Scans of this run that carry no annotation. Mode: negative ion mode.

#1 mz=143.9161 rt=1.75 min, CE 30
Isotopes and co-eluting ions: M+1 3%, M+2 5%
	40.9438|1
	97.0581|1
	99.9262|100
	100.0773|2
	100.9265|2
	143.9162|30

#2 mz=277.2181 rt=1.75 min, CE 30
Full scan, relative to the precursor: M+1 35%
	57.5804|37
	58.4532|29
	71.5954|30
	82.7920|33
	107.0348|32
	149.4536|31
	177.7372|34
	253.0847|28
	277.2193|100

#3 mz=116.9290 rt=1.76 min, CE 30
	73.0298|1
	99.9262|2
	116.9290|100

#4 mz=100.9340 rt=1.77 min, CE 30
	57.0349|23
	59.0141|33
	73.0297|100
	100.9339|61

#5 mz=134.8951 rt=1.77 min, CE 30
	50.1076|6
	107.2152|6
	134.8952|100

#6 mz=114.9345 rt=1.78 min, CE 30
	47.0283|8
	59.0141|9
	66.0401|7
	102.9895|18
	114.9346|100

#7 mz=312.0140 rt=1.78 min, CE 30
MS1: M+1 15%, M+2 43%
	70.0095|71
	89.7182|73
	157.9950|100
	228.3861|71

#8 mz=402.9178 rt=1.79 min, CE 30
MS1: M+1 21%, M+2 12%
	71.7024|29
	73.6398|34
	78.6978|32
	174.9576|100
	288.9345|35

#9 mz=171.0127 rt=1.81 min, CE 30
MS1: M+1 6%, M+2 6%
	46.1530|11
	47.5168|13
	106.0481|13
	131.4949|12
	171.0127|100

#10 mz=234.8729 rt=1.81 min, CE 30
	53.6376|15
	69.6713|15
	71.3359|14
	116.3562|15
	121.9357|16
	156.8544|18
	234.8725|100

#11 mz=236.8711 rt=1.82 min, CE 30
	60.6393|17
	68.3819|24
	121.7660|18
	211.3022|18
	236.8708|100

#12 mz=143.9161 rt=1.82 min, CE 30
	59.8884|1
	99.9262|100
	100.0776|2
	131.9379|1
	143.9162|28

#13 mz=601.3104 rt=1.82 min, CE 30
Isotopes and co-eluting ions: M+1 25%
	159.9486|39
	300.5032|41
	601.3132|100

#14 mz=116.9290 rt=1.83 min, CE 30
	73.0298|2
	99.9262|2
	116.9290|100

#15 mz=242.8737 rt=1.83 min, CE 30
	66.1997|19
	121.3138|22
	122.6302|20
	159.5659|21
	242.8719|100

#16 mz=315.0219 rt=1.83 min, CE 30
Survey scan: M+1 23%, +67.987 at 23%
	89.1102|53
	125.1236|58
	183.0072|49
	243.0260|52
	247.2801|58
	257.8349|62
	269.0174|100

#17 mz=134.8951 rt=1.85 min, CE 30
	88.0042|7
	103.0898|6
	134.8954|100

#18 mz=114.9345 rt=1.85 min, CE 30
	86.9942|10
	96.1139|7
	102.9891|13
	114.9344|100

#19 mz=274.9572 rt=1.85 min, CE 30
	78.2795|38
	82.0999|40
	85.5541|41
	93.1617|39
	110.6971|43
	116.9292|100
	158.9794|75
	194.6889|35
	253.4673|39

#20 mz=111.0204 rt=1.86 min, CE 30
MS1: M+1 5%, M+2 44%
	41.9987|49
	52.9088|18
	81.9349|20
	111.0204|100

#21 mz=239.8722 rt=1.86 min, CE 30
	93.5776|23
	105.6027|22
	129.4631|22
	152.4415|25
	239.8727|100

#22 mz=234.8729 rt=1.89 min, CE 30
	118.2587|20
	135.9162|13
	141.9492|14
	234.8728|100

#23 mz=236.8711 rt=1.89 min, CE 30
	68.3306|34
	132.6322|29
	190.8090|29
	218.1578|28
	236.8715|100

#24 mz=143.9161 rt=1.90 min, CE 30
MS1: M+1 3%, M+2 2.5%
	55.9523|1
	63.9266|1
	71.0142|2
	83.0193|1
	85.0297|2
	99.9262|100
	100.9267|3
	100.9342|2
	124.8544|1
	143.9162|28

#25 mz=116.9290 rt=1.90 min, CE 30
	73.0298|1
	99.9261|2
	116.9290|100

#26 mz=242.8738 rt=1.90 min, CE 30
	64.3153|22
	73.4064|20
	171.1538|21
	188.4113|22
	242.8735|100

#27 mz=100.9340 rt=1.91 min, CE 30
	57.0350|24
	59.0140|34
	73.0299|100
	86.9960|13
	100.9339|81

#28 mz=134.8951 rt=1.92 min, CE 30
	48.5187|6
	68.9456|5
	78.4221|5
	134.8952|100

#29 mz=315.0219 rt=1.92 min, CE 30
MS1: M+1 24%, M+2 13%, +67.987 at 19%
	53.5107|82
	72.5739|83
	155.3772|83
	158.8941|91
	224.1961|100

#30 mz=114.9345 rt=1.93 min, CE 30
	44.9984|10
	50.2083|6
	52.2316|6
	52.2357|7
	75.7487|8
	102.9892|12
	114.9347|100

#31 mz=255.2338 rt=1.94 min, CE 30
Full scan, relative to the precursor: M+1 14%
	72.1624|21
	255.2331|100

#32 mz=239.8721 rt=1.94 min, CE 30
	53.2333|21
	53.5009|21
	80.0847|19
	170.4991|25
	239.8733|100

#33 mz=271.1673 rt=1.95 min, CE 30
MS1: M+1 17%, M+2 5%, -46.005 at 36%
	85.7730|100
	89.0012|97
	91.0364|82
	131.5953|100

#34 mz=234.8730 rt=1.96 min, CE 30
	59.0817|16
	149.1436|19
	234.8730|100

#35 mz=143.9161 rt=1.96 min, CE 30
	94.9296|6
	99.9263|100
	143.9167|29

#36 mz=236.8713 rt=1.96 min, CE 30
	56.3845|26
	69.8885|23
	85.7954|27
	115.7986|26
	168.7840|24
	186.2380|25
	236.8715|100

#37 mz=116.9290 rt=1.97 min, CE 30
	73.0298|1
	99.9260|2
	116.9290|100

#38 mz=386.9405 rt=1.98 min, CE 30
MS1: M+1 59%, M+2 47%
	51.4325|41
	52.3516|45
	60.6166|41
	67.6695|40
	77.6855|40
	158.9796|100
	253.7521|48

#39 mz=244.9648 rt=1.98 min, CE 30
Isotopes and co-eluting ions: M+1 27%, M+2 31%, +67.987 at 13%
	62.0276|54
	87.1044|56
	93.0949|56
	157.0984|52
	216.9701|100

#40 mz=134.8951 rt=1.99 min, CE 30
	59.9331|6
	97.1026|8
	98.9785|6
	125.1543|7
	134.8952|100

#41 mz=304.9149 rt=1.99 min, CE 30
	50.8523|74
	123.7548|62
	128.7717|68
	172.0612|85
	174.9564|100
	201.2695|62

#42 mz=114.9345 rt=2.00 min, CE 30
	44.9984|8
	71.0149|7
	102.9892|14
	114.9346|100

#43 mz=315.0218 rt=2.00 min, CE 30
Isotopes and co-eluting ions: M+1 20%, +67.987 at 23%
	66.6421|83
	71.8615|79
	108.6765|73
	118.2143|75
	118.2413|83
	269.0184|100

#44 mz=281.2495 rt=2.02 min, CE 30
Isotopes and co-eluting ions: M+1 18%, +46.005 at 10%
	52.9648|15
	66.8215|14
	147.5166|17
	281.2479|100

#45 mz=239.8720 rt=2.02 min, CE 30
	116.8388|22
	139.1523|20
	152.1291|20
	239.8707|100

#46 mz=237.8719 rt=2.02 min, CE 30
	116.3019|14
	207.1114|16
	237.8720|100

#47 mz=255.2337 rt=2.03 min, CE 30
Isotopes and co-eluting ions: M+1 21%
	168.5205|20
	255.2336|100

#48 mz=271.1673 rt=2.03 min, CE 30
	67.2877|84
	77.6748|95
	85.5167|86
	114.9347|100
	117.4518|91
	173.5017|94
	235.8045|79
	245.4020|84

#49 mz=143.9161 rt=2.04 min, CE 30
	45.2756|7
	50.2617|6
	99.9262|100
	143.9163|24

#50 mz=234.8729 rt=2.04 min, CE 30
	58.3198|14
	156.5411|14
	213.1708|15
	234.8729|100

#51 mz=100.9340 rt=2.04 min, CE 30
	57.0349|22
	59.0142|31
	73.0298|100
	100.9343|77

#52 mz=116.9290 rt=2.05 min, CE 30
	73.0298|1
	99.9262|2
	116.9291|100

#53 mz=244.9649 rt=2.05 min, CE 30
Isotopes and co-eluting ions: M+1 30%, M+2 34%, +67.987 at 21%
	61.8483|88
	143.3033|89
	153.4836|77
	182.0920|94
	190.1719|85
	216.9706|100

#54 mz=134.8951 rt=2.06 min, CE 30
	48.0403|5
	65.8576|6
	70.1318|6
	87.6343|7
	134.8952|100

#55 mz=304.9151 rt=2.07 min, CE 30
	56.2648|32
	110.9834|28
	154.3322|29
	161.1495|30
	174.9578|100
	247.7096|35

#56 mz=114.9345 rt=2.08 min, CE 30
	48.6482|9
	53.2826|8
	54.7466|9
	56.2087|7
	61.2656|8
	84.2336|8
	100.7018|9
	102.9894|17
	114.9346|100

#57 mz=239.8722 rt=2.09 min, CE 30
	54.0157|26
	71.9545|24
	172.9986|29
	239.8734|100

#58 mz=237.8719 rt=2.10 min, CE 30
	54.5429|15
	66.8116|15
	89.1757|16
	145.2457|16
	237.8721|100

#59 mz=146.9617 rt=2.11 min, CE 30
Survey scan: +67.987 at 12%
	41.2631|67
	53.0663|53
	118.9670|100

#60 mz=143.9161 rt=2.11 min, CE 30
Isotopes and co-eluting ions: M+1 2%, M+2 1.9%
	61.1153|7
	62.7731|8
	99.9263|100
	119.7835|8
	143.9166|32

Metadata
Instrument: Thermo Orbitrap Exploris 120
Run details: group: thermophile; material: sterilized milk culture; method: negative ion mode; treatment: thermophilic isolate inoculated, 55 C for 48 hours; strain: isolate FR1; chromatography: Reversed phase; ACQUITY UPLC HSS T3 (150 x 2.1mm,1.8um)
Study: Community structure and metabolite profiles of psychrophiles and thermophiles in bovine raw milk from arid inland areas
